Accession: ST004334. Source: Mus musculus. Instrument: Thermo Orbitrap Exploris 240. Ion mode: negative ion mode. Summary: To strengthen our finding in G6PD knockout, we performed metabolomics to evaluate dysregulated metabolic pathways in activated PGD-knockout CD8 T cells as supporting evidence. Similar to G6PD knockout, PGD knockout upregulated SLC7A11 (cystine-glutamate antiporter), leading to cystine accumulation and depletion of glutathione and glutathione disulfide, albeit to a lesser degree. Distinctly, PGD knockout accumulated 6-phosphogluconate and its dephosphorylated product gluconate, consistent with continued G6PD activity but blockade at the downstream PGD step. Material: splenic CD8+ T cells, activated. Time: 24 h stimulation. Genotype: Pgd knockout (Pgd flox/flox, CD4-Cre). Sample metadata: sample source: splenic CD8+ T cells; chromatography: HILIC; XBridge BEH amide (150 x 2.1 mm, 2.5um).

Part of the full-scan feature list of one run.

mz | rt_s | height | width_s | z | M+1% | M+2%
353.538 | 167 | 3.3e4 | 4 | - | - | -
303.766 | 167 | 3.2e4 | 27 | - | - | -
174.059 | 168 | 5.5e5 | 6 | 1 | 6 | -
254.872 | 168 | 1.9e5 | 4 | - | - | -
256.870 | 168 | 1.6e5 | 4 | - | - | -
353.232 | 168 | 1.1e5 | 6 | - | - | -
747.518 | 168 | 1.1e5 | 6 | - | - | -
723.517 | 168 | 9.8e4 | 17 | - | - | -
788.525 | 168 | 7.1e4 | 17 | - | - | -
749.533 | 168 | 5.6e4 | 13 | - | - | -
91.055 | 168 | 5.3e4 | 5 | - | - | -
289.120 | 169 | 6.0e5 | 3 | - | - | -
232.069 | 169 | 3.0e5 | 3 | - | - | -
255.114 | 169 | 2.2e5 | 6 | 1 | 12 | -
324.432 | 169 | 1.7e5 | 5 | 3 | 46 | -
174.056 | 169 | 1.5e5 | 4 | 1 | 20 | -
245.130 | 169 | 1.3e5 | 4 | - | - | -
171.103 | 169 | 1.0e5 | 7 | - | - | -
203.558 | 169 | 9.4e4 | 4 | - | - | -
267.748 | 169 | 6.9e4 | 6 | - | - | -
236.093 | 169 | 6.0e4 | 5 | - | - | -
313.239 | 169 | 5.8e4 | 5 | - | - | -
185.118 | 169 | 5.0e4 | 10 | - | - | -
173.118 | 169 | 4.4e4 | 7 | - | - | -
203.083 | 169 | 4.3e4 | 14 | - | - | -
151.040 | 169 | 3.3e4 | 23 | - | - | -
183.103 | 169 | 3.3e4 | 13 | - | - | -
279.081 | 170 | 4.6e5 | 4 | - | - | -
101.061 | 170 | 4.3e5 | 4 | - | - | -
85.029 | 170 | 4.1e5 | 105 | - | - | -
342.095 | 170 | 3.1e5 | 4 | 2 | 34 | -
242.176 | 170 | 2.9e5 | 3 | - | - | -
487.151 | 170 | 2.6e5 | 6 | 2 | 39 | -
485.282 | 170 | 2.5e5 | 8 | 1 | 30 | -
225.008 | 170 | 2.4e5 | 5 | - | - | -
339.093 | 170 | 2.0e5 | 3 | - | - | -
84.009 | 170 | 1.9e5 | 4 | - | - | -
764.526 | 170 | 1.8e5 | 20 | 1 | 45 | -
500.141 | 170 | 1.5e5 | 4 | 2 | 44 | -
312.291 | 170 | 1.3e5 | 4 | - | - | -
762.509 | 170 | 1.3e5 | 20 | 1 | 53 | -
285.207 | 170 | 8.8e4 | 6 | - | - | -
404.164 | 170 | 8.7e4 | 4 | - | - | -
269.140 | 170 | 8.4e4 | 8 | - | - | -
311.223 | 170 | 8.3e4 | 3 | - | - | -
469.143 | 170 | 8.2e4 | 4 | - | - | -
508.122 | 170 | 7.7e4 | 5 | - | - | -
117.056 | 170 | 7.6e4 | 4 | - | - | -
296.296 | 170 | 7.4e4 | 6 | - | - | -
272.124 | 170 | 7.0e4 | 3 | - | - | -
329.234 | 170 | 6.6e4 | 7 | - | - | -
379.142 | 170 | 6.2e4 | 4 | - | - | -
98.025 | 170 | 6.1e4 | 8 | - | - | -
302.985 | 170 | 6.0e4 | 5 | - | - | -
284.260 | 170 | 5.8e4 | 5 | - | - | -
74.025 | 170 | 5.8e4 | 3 | - | - | -
187.134 | 170 | 4.4e4 | 8 | - | - | -
236.039 | 170 | 4.1e4 | 8 | - | - | -
187.098 | 170 | 3.7e4 | 10 | - | - | -
213.077 | 170 | 3.6e4 | 7 | - | - | -
159.066 | 170 | 3.4e4 | 15 | - | - | -
171.066 | 170 | 3.3e4 | 14 | - | - | -
509.146 | 171 | 4.0e5 | 5 | 2 | 57 | -
582.342 | 171 | 3.9e5 | 5 | 1 | 30 | -
582.378 | 171 | 2.2e5 | 5 | 1 | 22 | -
178.051 | 171 | 2.1e5 | 5 | - | - | -
554.347 | 171 | 2.1e5 | 6 | 1 | 24 | -
480.309 | 171 | 2.0e5 | 5 | 1 | 26 | -
86.025 | 171 | 1.8e5 | 4 | - | - | -
570.342 | 171 | 1.7e5 | 5 | - | - | -
738.509 | 171 | 1.7e5 | 19 | 1 | 42 | 19
448.306 | 171 | 1.6e5 | 4 | 1 | 28 | -
409.235 | 171 | 1.3e5 | 6 | 1 | 24 | -
435.251 | 171 | 1.3e5 | 6 | 1 | 22 | -
452.278 | 171 | 1.2e5 | 4 | - | - | -
604.327 | 171 | 1.0e5 | 5 | - | - | -
596.678 | 171 | 9.6e4 | 4 | 2 | 84 | -
450.460 | 171 | 9.2e4 | 4 | 3 | 85 | -
654.303 | 171 | 9.0e4 | 16 | 1 | 41 | -
642.215 | 171 | 8.8e4 | 6 | - | - | -
167.020 | 171 | 8.7e4 | 4 | - | - | -
437.266 | 171 | 8.5e4 | 4 | - | - | -
580.362 | 171 | 8.5e4 | 5 | - | - | -
436.283 | 171 | 8.0e4 | 4 | - | - | -
860.265 | 171 | 7.4e4 | 4 | - | - | -
676.196 | 171 | 7.2e4 | 5 | 2 | 77 | -
547.283 | 171 | 6.9e4 | 5 | - | - | -
540.331 | 171 | 5.7e4 | 4 | - | - | -
568.362 | 171 | 4.6e4 | 4 | - | - | -
268.265 | 171 | 3.9e4 | 9 | - | - | -
433.235 | 171 | 3.7e4 | 5 | - | - | -
357.060 | 171 | 3.3e4 | 5 | - | - | -
842.556 | 172 | 5.1e5 | 8 | 1 | 47 | -
868.572 | 172 | 2.8e5 | 7 | 1 | 49 | -
792.539 | 172 | 1.7e5 | 16 | 1 | 45 | -
818.556 | 172 | 1.7e5 | 17 | 1 | 47 | -
866.556 | 172 | 1.2e5 | 5 | - | - | -
155.874 | 172 | 1.0e5 | 13 | - | - | -
840.577 | 172 | 9.9e4 | 17 | 1 | 46 | 26
195.811 | 172 | 9.6e4 | 5 | - | - | -
598.373 | 172 | 9.3e4 | 4 | - | - | -
840.540 | 172 | 8.5e4 | 5 | - | - | -
856.572 | 172 | 6.0e4 | 12 | 1 | 73 | -
894.588 | 172 | 5.5e4 | 5 | - | - | -
199.805 | 172 | 5.4e4 | 6 | - | - | -
457.236 | 172 | 5.2e4 | 5 | - | - | -
885.551 | 172 | 4.7e4 | 11 | - | - | -
892.572 | 172 | 4.3e4 | 4 | - | - | -
814.524 | 172 | 3.7e4 | 5 | - | - | -
157.872 | 172 | 3.3e4 | 12 | - | - | -
127.897 | 173 | 3.9e5 | 72 | - | - | -
820.572 | 173 | 2.0e5 | 29 | 1 | 46 | -
870.588 | 173 | 1.9e5 | 26 | 1 | 52 | 24
197.808 | 173 | 1.3e5 | 5 | - | - | -
227.692 | 173 | 1.3e5 | 17 | - | - | -
846.588 | 173 | 6.2e4 | 27 | - | - | -
866.592 | 173 | 5.3e4 | 20 | - | - | -
71.012 | 173 | 4.3e4 | 26 | - | - | -
790.562 | 173 | 3.9e4 | 4 | - | - | -
882.588 | 173 | 3.8e4 | 4 | - | - | -
918.587 | 173 | 3.4e4 | 4 | - | - | -
100.986 | 174 | 9.4e4 | 10 | - | - | -
218.828 | 174 | 5.3e4 | 13 | - | - | -
868.607 | 174 | 3.9e4 | 27 | 1 | 72 | -
819.596 | 174 | 3.3e4 | 24 | - | - | -
216.830 | 175 | 4.1e5 | 11 | - | - | -
766.541 | 175 | 1.9e5 | 29 | 1 | 50 | -
136.863 | 175 | 7.7e4 | 7 | - | - | -
166.984 | 175 | 6.4e4 | 41 | - | - | -
790.540 | 175 | 5.9e4 | 28 | - | - | -
750.546 | 176 | 5.7e4 | 28 | - | - | -
224.804 | 177 | 3.9e4 | 20 | - | - | -
766.521 | 180 | 4.2e4 | 8 | 1 | 49 | -
136.863 | 181 | 1.2e5 | 7 | - | - | -
307.122 | 181 | 5.7e4 | 14 | - | - | -
589.162 | 181 | 4.2e4 | 11 | - | - | -
134.895 | 182 | 3.7e5 | 60 | - | - | -
448.306 | 182 | 1.2e5 | 12 | - | - | -
562.142 | 182 | 1.0e5 | 10 | 1 | 30 | 38
262.579 | 182 | 9.0e4 | 8 | 2 | 35 | -
135.895 | 182 | 3.6e4 | 62 | - | - | -
342.095 | 183 | 4.6e5 | 10 | 2 | 32 | -
91.022 | 183 | 3.3e5 | 40 | - | - | -
108.996 | 183 | 1.9e5 | 30 | - | - | -
816.533 | 183 | 8.4e4 | 10 | 1 | 56 | -
365.069 | 183 | 7.4e4 | 14 | - | - | -
558.334 | 183 | 6.8e4 | 9 | - | - | -
307.103 | 183 | 5.6e4 | 15 | - | - | -
615.232 | 183 | 4.2e4 | 10 | 1 | 33 | -
530.302 | 184 | 1.1e5 | 7 | 1 | 29 | 28
557.330 | 184 | 1.0e5 | 8 | - | - | -
347.080 | 184 | 3.7e4 | 11 | - | - | -
685.201 | 185 | 4.6e5 | 10 | 1 | 35 | 6
763.562 | 185 | 7.2e4 | 10 | 1 | 34 | -
134.865 | 187 | 5.8e5 | 9 | - | - | -
167.837 | 187 | 4.8e5 | 16 | - | - | -
387.037 | 187 | 3.2e5 | 19 | 1 | 17 | 99
641.091 | 187 | 3.5e4 | 41 | - | - | -
119.947 | 188 | 1.0e5 | 19 | - | - | -
173.829 | 188 | 6.8e4 | 61 | - | - | -
146.966 | 189 | 2.1e5 | 25 | - | - | -
227.690 | 190 | 8.4e4 | 16 | - | - | -
119.035 | 190 | 4.9e4 | 33 | - | - | -
121.944 | 190 | 3.3e4 | 20 | - | - | -
129.056 | 191 | 5.8e5 | 4 | - | - | -
76.959 | 192 | 3.7e4 | 43 | - | - | -
342.075 | 193 | 7.0e4 | 21 | - | - | -
818.593 | 193 | 5.1e4 | 28 | - | - | -
822.579 | 194 | 3.7e4 | 29 | - | - | -
279.081 | 195 | 3.7e5 | 20 | 1 | 14 | 4
315.058 | 195 | 1.2e5 | 7 | 1 | 19 | 40
794.551 | 195 | 8.2e4 | 22 | 1 | 47 | -
766.521 | 195 | 3.5e4 | 7 | - | - | -
178.051 | 196 | 3.2e5 | 6 | 1 | 7 | -
278.995 | 196 | 5.9e4 | 8 | - | - | -
379.096 | 196 | 3.6e4 | 6 | - | - | -
169.834 | 197 | 7.2e5 | 24 | - | - | -
167.837 | 197 | 5.2e5 | 11 | - | - | -
92.928 | 197 | 4.4e5 | 21 | - | - | -
171.832 | 197 | 3.2e5 | 56 | 1 | 10 | -
351.101 | 197 | 2.8e5 | 9 | 1 | 16 | -
170.833 | 197 | 2.6e5 | 6 | - | - | -
168.836 | 197 | 1.9e5 | 6 | - | - | -
172.830 | 197 | 1.3e5 | 8 | - | - | -
250.982 | 197 | 6.1e4 | 41 | - | - | -
174.829 | 197 | 5.9e4 | 8 | - | - | -
158.082 | 197 | 4.5e4 | 9 | - | - | -
152.884 | 197 | 3.6e4 | 41 | - | - | -
297.135 | 197 | 3.5e4 | 36 | - | - | -
224.068 | 197 | 3.4e4 | 9 | - | - | -
333.111 | 197 | 3.3e4 | 7 | - | - | -
216.781 | 198 | 5.4e4 | 14 | - | - | -
214.783 | 198 | 4.8e4 | 18 | - | - | -
387.077 | 198 | 4.3e4 | 9 | - | - | -
150.887 | 198 | 4.1e4 | 41 | - | - | -
212.786 | 198 | 4.0e4 | 9 | - | - | -
431.027 | 198 | 3.8e4 | 8 | - | - | -
178.815 | 201 | 5.3e5 | 16 | - | - | -
227.202 | 201 | 4.3e5 | 5 | - | - | -
176.817 | 201 | 2.9e5 | 17 | - | - | -
